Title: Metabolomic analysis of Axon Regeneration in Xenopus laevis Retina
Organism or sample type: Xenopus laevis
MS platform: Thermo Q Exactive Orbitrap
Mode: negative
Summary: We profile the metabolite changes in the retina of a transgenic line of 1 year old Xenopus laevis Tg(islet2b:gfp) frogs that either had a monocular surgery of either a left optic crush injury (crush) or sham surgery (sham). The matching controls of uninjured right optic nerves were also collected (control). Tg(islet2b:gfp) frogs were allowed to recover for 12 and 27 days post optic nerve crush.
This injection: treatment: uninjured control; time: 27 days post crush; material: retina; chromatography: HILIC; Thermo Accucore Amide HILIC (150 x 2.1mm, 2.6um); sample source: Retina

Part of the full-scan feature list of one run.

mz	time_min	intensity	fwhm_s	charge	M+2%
139.0009	0.78	3.9e4	7	-	-
159.8685	0.78	2.6e4	7	-	-
158.8458	0.78	2.2e4	8	-	-
144.9908	0.78	1.7e4	10	-	-
186.1030	0.78	1.5e4	12	-	-
173.0842	0.78	5.7e3	9	-	-
172.0832	0.78	4.4e3	9	-	-
145.9407	0.78	3.8e3	8	-	-
259.8162	0.78	2.6e3	8	-	-
162.9815	0.80	3.8e4	43	-	-
123.9009	0.80	3.5e4	7	-	-
138.0045	0.80	1.0e4	9	-	-
180.8779	0.80	4.4e3	7	-	-
177.8648	0.81	1.7e4	13	-	-
181.8601	0.83	4.2e3	22	-	-
180.9724	0.85	5.1e4	4	-	-
139.0009	0.85	4.0e4	3	-	-
172.8671	0.85	3.5e4	4	-	-
142.8956	0.85	3.3e4	7	-	-
248.9604	0.85	3.1e4	4	-	-
189.9309	0.85	2.7e4	4	-	-
182.8960	0.85	1.8e4	4	-	-
316.9480	0.85	1.7e4	4	-	-
135.9699	0.85	1.6e4	9	-	-
230.7661	0.85	1.3e4	4	-	-
235.9259	0.85	1.3e4	4	-	-
309.9583	0.85	1.2e4	12	-	-
336.8589	0.85	1.2e4	14	-	-
179.9020	0.85	1.2e4	4	-	-
232.7638	0.85	1.2e4	4	-	-
129.9747	0.85	1.2e4	4	-	-
166.8323	0.85	1.2e4	4	-	-
186.0013	0.85	9.2e3	4	-	-
384.9355	0.85	8.7e3	5	-	-
158.8699	0.85	8.4e3	29	-	-
188.9325	0.85	7.5e3	4	-	-
128.8770	0.85	7.4e3	5	-	-
214.8795	0.85	7.3e3	4	-	-
196.9464	0.85	6.8e3	5	-	-
181.8991	0.85	5.4e3	4	-	-
316.7265	0.85	5.3e3	16	-	-
325.1844	0.85	5.3e3	5	-	-
255.7704	0.85	4.3e3	4	-	-
156.0558	0.85	3.8e3	5	-	-
253.7726	0.85	3.0e3	4	-	-
135.9699	0.95	1.0e4	7	-	-
157.8702	0.97	5.1e4	5	-	-
248.9604	0.97	5.0e4	4	-	-
172.8671	0.97	4.7e4	5	-	-
146.9376	0.97	4.6e4	4	-	-
189.9309	0.97	4.6e4	3	-	-
139.0009	0.97	4.5e4	12	-	-
123.9009	0.97	3.7e4	4	-	-
128.9585	0.97	3.5e4	3	-	-
159.8685	0.97	3.3e4	4	-	-
158.8458	0.97	3.3e4	4	-	-
182.8960	0.97	2.6e4	3	-	-
258.9159	0.97	2.4e4	4	-	-
316.9479	0.97	2.3e4	4	-	-
178.8148	0.97	2.3e4	5	-	-
235.9259	0.97	2.1e4	4	-	-
129.9747	0.97	2.0e4	4	-	-
144.8939	0.97	1.9e4	6	-	-
186.1030	0.97	1.8e4	4	-	-
230.7660	0.97	1.8e4	5	-	-
166.8323	0.97	1.7e4	4	-	-
232.7636	0.97	1.6e4	4	-	-
326.8300	0.97	1.6e4	5	-	-
179.9020	0.97	1.6e4	4	-	-
336.8589	0.97	1.5e4	5	-	-
178.9765	0.97	1.5e4	27	-	-
194.9880	0.97	1.4e4	24	-	-
126.8799	0.97	1.3e4	4	-	-
384.9356	0.97	1.3e4	4	-	-
186.0013	0.97	1.3e4	4	-	-
152.9245	0.97	1.3e4	4	-	-
161.8416	0.97	1.3e4	4	-	-
188.9324	0.97	1.3e4	4	-	-
191.8545	0.97	1.3e4	5	-	-
102.9555	0.97	1.2e4	4	-	-
248.8870	0.97	1.1e4	5	-	-
196.9464	0.97	1.1e4	4	-	-
138.0045	0.97	1.1e4	8	-	-
255.8221	0.97	1.0e4	4	-	-
264.9346	0.97	1.0e4	4	-	-
98.9056	0.97	9.9e3	6	-	-
128.8770	0.97	9.8e3	4	-	-
257.8192	0.97	9.7e3	4	-	-
316.8011	0.97	9.5e3	4	-	-
145.9407	0.97	9.5e3	5	-	-
82.9528	0.97	9.3e3	6	-	-
231.9314	0.97	8.8e3	4	-	-
169.8731	0.97	8.6e3	5	-	-
332.9220	0.97	8.5e3	5	-	-
171.8313	0.97	7.6e3	111	-	-
215.8681	0.97	7.5e3	5	-	-
174.8641	0.97	7.3e3	5	-	-
238.9315	0.97	7.2e3	4	-	-
197.8892	0.97	7.2e3	4	-	-
194.9237	0.97	7.0e3	4	-	-
225.8969	0.97	7.0e3	4	-	-
214.8795	0.97	6.9e3	5	-	-
181.8991	0.97	6.8e3	4	-	-
257.9190	0.97	6.5e3	6	-	-
325.8331	0.97	6.3e3	5	-	-
335.8620	0.97	6.2e3	5	-	-
452.9232	0.97	5.7e3	5	-	-
154.9227	0.97	5.7e3	6	-	-
207.9181	0.97	5.6e3	6	-	-
172.0832	0.97	5.5e3	8	-	-
308.7694	0.97	5.3e3	6	-	-
171.8702	0.97	5.3e3	5	-	-
311.1688	0.97	5.2e3	5	-	-
306.7724	0.97	5.2e3	6	-	-
308.9641	0.97	5.1e3	19	-	-
498.7841	0.97	5.0e3	6	-	-
226.8010	0.97	4.9e3	6	-	-
306.9667	0.97	4.8e3	5	-	-
159.8443	0.97	4.6e3	3	-	-
159.8778	0.97	4.5e3	6	-	-
326.9035	0.97	4.5e3	8	-	-
117.0182	0.97	4.4e3	5	-	-
197.9626	0.97	4.3e3	5	-	-
307.7726	0.97	4.2e3	5	-	-
338.8591	0.97	3.8e3	3	-	-
400.9094	0.97	3.7e3	5	-	-
306.9194	0.97	3.6e3	3	-	-
110.9326	0.97	3.4e3	13	-	-
182.8993	0.97	3.2e3	6	-	-
135.9118	0.97	3.1e3	3	-	-
328.8310	0.97	3.1e3	20	-	-
328.8271	0.97	2.9e3	17	-	-
265.7501	0.97	2.9e3	30	-	-
199.8863	0.97	2.8e3	14	-	-
334.8639	0.97	2.5e3	9	-	-
536.8842	0.97	2.5e3	5	-	-
68.9944	0.99	2.0e4	27	-	-
104.9527	0.99	4.3e3	6	-	-
156.8723	0.99	2.2e3	8	-	-
167.8358	1.01	2.1e4	25	-	-
132.8640	1.01	7.2e3	7	-	-
181.8601	1.02	4.4e3	7	-	-
789.3392	1.06	2.2e3	6	-	-
102.9556	1.08	2.0e4	4	-	-
118.0134	1.08	8.5e3	5	-	-
104.9527	1.08	5.9e3	4	-	-
92.9268	1.08	3.7e3	8	-	-
317.8013	1.08	2.7e3	16	-	-
128.9585	1.09	5.1e4	4	-	-
123.9009	1.09	4.9e4	10	-	-
172.8671	1.09	4.5e4	4	-	-
142.8956	1.09	4.3e4	6	-	-
146.9377	1.09	4.0e4	4	-	-
189.9309	1.09	3.3e4	3	-	-
159.8685	1.09	3.2e4	6	-	-
316.9480	1.09	3.0e4	4	-	-
129.9748	1.09	2.7e4	4	-	-
312.7313	1.09	2.5e4	15	-	-
182.8960	1.09	2.5e4	4	-	-
258.9160	1.09	2.4e4	4	-	-
135.9700	1.09	1.9e4	3	-	-
232.7635	1.09	1.7e4	4	-	-
310.7334	1.09	1.7e4	15	-	-
336.8590	1.09	1.6e4	4	-	-
196.9465	1.09	1.6e4	5	-	-
126.8799	1.09	1.6e4	4	-	-
176.8166	1.09	1.6e4	8	-	-
384.9356	1.09	1.6e4	4	-	-
132.8694	1.09	1.5e4	4	-	-
230.7660	1.09	1.5e4	4	-	-
234.7613	1.09	1.5e4	4	-	-
264.9346	1.09	1.5e4	5	-	-
144.8926	1.09	1.5e4	4	-	-
179.9021	1.09	1.4e4	4	-	-
235.9259	1.09	1.3e4	4	-	-
325.1845	1.09	1.2e4	4	-	-
152.9245	1.09	1.2e4	4	-	-
326.8300	1.09	1.2e4	4	1	28
170.9434	1.09	9.6e3	5	-	-
311.1688	1.09	9.3e3	4	-	-
169.8731	1.09	8.9e3	4	-	-
128.8770	1.09	8.8e3	4	-	-
238.9315	1.09	8.8e3	4	-	-
173.0843	1.09	8.7e3	13	-	-
108.9344	1.09	8.7e3	4	-	-
146.9650	1.09	8.4e3	4	-	-
332.9221	1.09	8.4e3	6	-	-
231.9314	1.09	8.3e3	4	-	-
214.8795	1.09	7.7e3	4	-	-
335.8621	1.09	7.6e3	4	-	-
316.8010	1.09	7.3e3	9	-	-
174.8642	1.09	7.0e3	7	-	-
452.9231	1.09	6.8e3	5	-	-
197.8892	1.09	6.7e3	5	-	-
145.9408	1.09	6.5e3	7	-	-
171.8702	1.09	6.4e3	5	-	-
325.8332	1.09	6.3e3	4	-	-
267.7481	1.09	6.2e3	8	-	-
178.9036	1.09	5.9e3	5	-	-
520.9102	1.09	5.8e3	5	-	-
